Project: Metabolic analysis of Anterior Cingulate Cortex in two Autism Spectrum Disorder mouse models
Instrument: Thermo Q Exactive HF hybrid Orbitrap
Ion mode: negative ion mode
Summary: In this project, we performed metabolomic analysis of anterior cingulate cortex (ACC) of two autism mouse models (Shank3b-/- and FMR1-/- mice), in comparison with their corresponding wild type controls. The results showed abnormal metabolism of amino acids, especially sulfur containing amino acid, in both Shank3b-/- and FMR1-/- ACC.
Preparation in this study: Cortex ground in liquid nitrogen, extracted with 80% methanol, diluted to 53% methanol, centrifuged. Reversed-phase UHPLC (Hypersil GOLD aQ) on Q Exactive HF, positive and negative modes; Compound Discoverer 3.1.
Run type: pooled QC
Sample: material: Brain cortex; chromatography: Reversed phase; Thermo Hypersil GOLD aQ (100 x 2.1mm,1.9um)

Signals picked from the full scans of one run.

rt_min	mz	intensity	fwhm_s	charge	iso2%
0.53	546.887	5.9e6	1	-	-
0.53	661.830	5.6e6	1	-	-
0.53	545.889	5.5e6	1	-	-
0.53	547.884	5.0e6	1	-	-
0.53	649.810	4.2e6	1	-	-
0.53	650.808	4.1e6	1	1	29
0.53	648.812	3.3e6	1	-	-
0.53	840.787	3.3e6	1	-	-
0.53	548.883	3.0e6	1	1	26
0.53	838.791	2.1e6	1	-	-
0.53	568.869	1.8e6	1	-	-
0.53	530.873	1.7e6	1	-	-
0.53	569.867	1.7e6	1	1	21
0.53	531.871	1.6e6	1	-	-
0.53	544.891	1.6e6	1	-	-
0.53	647.814	1.5e6	1	-	-
0.53	574.881	1.4e6	1	-	-
0.53	532.870	1.4e6	1	-	-
0.53	575.879	1.3e6	1	1	28
0.53	573.884	1.2e6	1	-	-
0.53	560.902	1.2e6	1	-	-
0.53	567.870	1.0e6	1	-	-
0.53	559.904	1.0e6	1	-	-
0.53	564.843	9.8e5	1	-	-
0.53	529.875	9.2e5	1	-	-
0.53	561.900	8.9e5	1	-	-
0.53	533.868	8.3e5	1	-	-
0.53	621.815	8.2e5	1	-	-
0.53	783.763	7.5e5	1	-	-
0.53	745.830	7.2e5	1	-	-
0.53	565.840	6.9e5	1	-	-
0.53	746.828	6.9e5	1	1	16
0.53	669.818	6.8e5	1	1	19
0.53	837.793	6.6e5	1	-	-
0.53	622.813	6.6e5	1	-	-
0.53	828.768	6.4e5	1	-	-
0.53	660.832	6.4e5	1	-	-
0.53	757.764	6.2e5	1	-	-
0.53	756.766	6.2e5	1	-	-
0.53	635.831	6.1e5	1	-	-
